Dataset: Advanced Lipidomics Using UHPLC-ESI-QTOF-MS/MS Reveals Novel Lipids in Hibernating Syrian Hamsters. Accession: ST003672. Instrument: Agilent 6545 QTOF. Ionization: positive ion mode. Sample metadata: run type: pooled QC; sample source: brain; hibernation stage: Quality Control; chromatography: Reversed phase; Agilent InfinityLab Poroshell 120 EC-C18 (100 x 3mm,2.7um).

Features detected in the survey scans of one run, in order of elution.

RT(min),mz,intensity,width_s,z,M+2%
2.92,315.253,1.3e3,4,-,-
2.92,674.463,1.2e3,4,-,-
2.92,304.263,1.0e3,4,-,-
2.92,352.320,9.0e2,7,-,-
2.94,341.263,2.6e3,139,-,-
2.94,515.321,1.0e3,4,-,-
2.94,331.284,9.1e2,4,-,-
2.95,403.285,3.5e3,6,-,-
2.95,300.289,2.4e3,8,1,-
2.95,311.237,1.2e3,5,-,-
2.95,604.360,8.2e2,6,-,-
2.97,441.240,2.4e3,5,-,-
2.99,391.305,1.9e3,6,-,-
2.99,427.378,1.2e3,8,-,-
2.99,309.289,1.2e3,5,-,-
2.99,455.312,8.9e2,9,-,-
3.00,435.332,8.5e3,6,1,-
3.00,548.370,4.5e3,7,1,-
3.00,461.360,3.4e3,5,1,-
3.00,457.318,2.3e3,12,-,-
3.00,403.306,1.5e3,4,-,-
3.00,660.423,1.3e3,5,1,-
3.00,506.387,8.3e2,45,-,-
3.02,445.637,8.5e2,5,3,-
3.02,361.273,8.4e2,11,-,-
3.02,667.950,8.1e2,8,2,-
3.04,510.355,7.9e3,5,1,-
3.04,344.262,1.7e3,8,-,-
3.04,482.361,1.6e3,5,1,-
3.04,760.578,9.9e2,7,-,-
3.05,409.329,6.1e3,5,1,-
3.05,396.311,3.7e3,5,1,-
3.05,419.302,2.4e3,5,-,-
3.05,417.240,1.7e3,5,-,-
3.05,431.314,1.2e3,5,-,-
3.05,441.284,1.1e3,6,-,-
3.05,333.334,1.0e3,313,-,-
3.07,460.280,8.6e3,5,1,-
3.07,468.389,5.5e3,21,1,-
3.07,482.261,4.6e3,5,1,-
3.07,379.285,3.3e3,5,1,-
3.07,477.354,3.3e3,5,1,-
3.07,502.384,9.9e2,14,1,-
3.07,287.236,9.6e2,4,-,-
3.07,566.346,8.3e2,4,-,-
3.09,128.107,6.3e3,384,-,-
3.09,345.279,4.6e3,9,1,-
3.09,156.138,4.3e3,384,-,-
3.09,395.305,2.2e3,7,-,-
3.09,423.337,2.0e3,7,-,-
3.09,564.265,1.2e3,5,-,-
3.09,716.550,1.1e3,7,1,-
3.09,383.215,1.1e3,4,-,-
3.09,676.382,1.0e3,6,-,-
3.09,456.286,9.8e2,93,-,-
3.10,506.324,2.8e3,11,-,-
3.10,506.360,2.0e3,5,1,-
3.10,429.290,1.8e3,8,-,-
3.10,580.360,8.6e2,4,-,-
3.10,206.915,8.0e2,39,-,-
3.12,421.345,1.6e3,7,-,-
3.12,443.345,1.1e3,195,-,-
3.12,435.266,1.1e3,10,-,-
3.12,385.271,1.0e3,10,-,-
3.12,339.252,9.8e2,7,-,-
3.12,422.348,8.8e2,8,-,-
3.12,313.274,7.8e2,10,-,-
3.12,313.252,7.8e2,9,-,-
3.14,440.313,3.4e3,4,-,-
3.14,468.308,3.2e3,5,1,-
3.14,672.525,1.4e3,11,1,-
3.14,282.279,1.2e3,7,-,-
3.14,490.289,9.7e2,5,-,-
3.15,326.305,3.5e3,6,-,-
3.15,308.294,9.6e2,6,-,-
3.17,286.274,5.1e3,5,1,-
3.17,507.329,1.2e3,11,-,-
3.19,358.342,5.5e3,4,1,-
3.19,628.499,2.1e3,60,1,-
3.19,350.306,1.8e3,13,1,-
3.19,322.272,1.6e3,4,-,-
3.19,536.371,1.6e3,5,1,-
3.19,508.377,1.5e3,5,-,-
3.19,313.282,1.3e3,4,-,-
3.20,435.285,4.9e3,5,1,-
3.20,385.378,1.6e3,36,-,-
3.20,360.362,1.4e3,131,-,-
3.22,508.277,8.2e3,5,1,-
3.22,511.350,2.4e3,4,1,-
3.22,590.280,2.0e3,6,-,-
3.22,696.225,1.3e3,5,-,-
3.22,550.267,1.1e3,4,-,-
3.22,475.280,1.0e3,4,-,-
3.22,530.260,7.7e2,4,-,-
3.24,426.368,1.0e3,9,-,-
3.25,584.473,3.5e3,10,-,-
3.25,395.305,2.7e3,9,-,-
3.25,416.349,1.7e3,5,-,-
3.27,546.353,3.7e3,4,1,-
3.27,582.424,2.8e3,4,-,-
3.27,423.337,2.4e3,8,-,-
3.27,409.230,2.3e3,6,1,-
3.27,429.289,2.2e3,9,1,-
3.27,327.227,1.7e3,5,-,-
3.27,415.273,1.0e3,8,-,-
3.27,494.324,8.8e2,5,-,-
3.29,409.321,2.6e3,7,-,-
3.29,443.305,2.4e3,10,-,-
3.29,457.320,2.2e3,7,1,53
3.29,413.393,1.5e3,8,-,-
3.29,354.336,1.4e3,10,-,-
3.29,437.352,1.3e3,11,-,-
3.29,182.165,1.2e3,13,-,-
3.29,366.311,1.1e3,8,-,-
3.29,422.349,1.1e3,8,-,-
3.29,449.223,7.7e2,4,-,-
3.30,540.447,3.4e3,94,1,-
3.30,427.303,2.5e3,5,1,-
3.30,387.311,1.9e3,5,-,-
3.30,317.248,1.6e3,10,-,-
3.30,388.317,1.4e3,93,1,-
3.30,572.453,1.2e3,64,-,-
3.30,256.263,1.1e3,4,-,-
3.32,459.246,1.5e3,4,-,-
3.32,491.383,1.2e3,5,-,-
3.32,377.241,1.2e3,5,-,-
3.32,400.376,1.0e3,9,-,-
3.32,463.316,9.9e2,79,-,-
3.32,415.319,9.4e2,9,-,-
3.34,412.389,6.1e3,8,-,-
3.35,435.322,1.5e3,9,1,-
3.37,357.311,6.5e3,5,1,-
3.37,504.306,6.2e3,5,1,-
3.37,496.421,4.2e3,123,1,14
3.37,348.287,4.0e3,6,1,-
3.37,339.300,3.3e3,6,1,-
3.37,526.288,3.1e3,4,1,-
3.37,341.304,1.6e3,5,-,-
3.37,608.291,9.1e2,4,-,-
3.39,397.353,6.9e3,7,1,-
3.39,640.393,6.0e3,6,2,-
3.39,550.386,5.9e3,4,1,-
3.39,482.405,5.9e3,67,-,-
3.39,608.389,1.6e3,8,1,-
3.39,427.389,1.4e3,28,-,-
3.39,1279.778,8.3e2,4,1,-
3.40,727.600,5.2e3,5,-,-
3.40,683.543,5.2e3,4,-,-
3.40,369.240,3.7e3,4,-,-
3.40,331.284,2.9e3,5,-,-
3.40,313.274,2.4e3,5,-,-
3.40,622.407,1.7e3,6,1,-
3.40,370.370,1.6e3,7,-,-
3.42,376.321,3.8e3,5,-,-
3.42,328.321,3.4e3,5,1,-
3.44,434.374,6.3e3,5,1,6
3.44,452.394,5.1e3,112,1,-
3.44,377.328,2.3e3,11,-,-
3.44,439.382,1.9e3,166,-,-
3.44,566.345,1.7e3,6,-,-
3.44,318.278,1.5e3,8,-,-
3.44,558.356,1.0e3,5,-,-
3.45,392.327,5.0e3,7,1,-
3.45,286.274,4.0e3,5,-,-
3.45,532.340,2.5e3,5,1,-
3.47,628.356,3.4e3,5,1,-
3.47,395.356,1.1e3,136,-,-
3.49,438.379,5.9e3,286,-,-
3.49,530.321,2.5e3,5,1,-
3.49,580.360,1.7e3,7,1,-
3.49,552.303,1.2e3,5,-,-
3.50,452.313,2.2e3,5,-,-
3.50,600.401,1.1e3,4,-,-
3.50,409.372,9.8e2,94,-,-
3.52,370.243,1.4e3,7,-,-
3.52,383.329,9.0e2,15,-,-
3.52,361.223,7.7e2,85,-,-
3.54,691.529,8.0e3,5,1,12
3.54,540.378,4.5e3,4,1,-
3.54,749.477,3.6e3,6,1,15
3.54,395.304,2.6e3,7,-,-
3.54,686.571,2.4e3,4,-,-
3.54,409.320,2.4e3,8,-,-
3.54,726.603,2.4e3,7,-,-
3.54,350.326,1.5e3,112,1,-
3.54,327.301,1.1e3,9,-,-
3.54,634.285,1.0e3,6,-,-
3.54,511.255,9.2e2,7,-,-
3.54,109.101,9.1e2,5,-,-
3.55,963.640,6.3e3,4,1,-
3.55,608.291,4.4e3,6,1,-
3.55,464.314,3.3e3,6,1,-
3.55,714.235,3.2e3,4,1,-
3.55,239.237,3.1e3,5,-,-
3.55,985.623,2.9e3,4,-,-
3.55,435.266,2.6e3,30,1,-
3.55,1007.604,2.4e3,4,-,-
3.55,429.252,2.3e3,6,-,-
3.55,690.531,2.0e3,4,-,-
3.55,1029.585,2.0e3,4,-,-
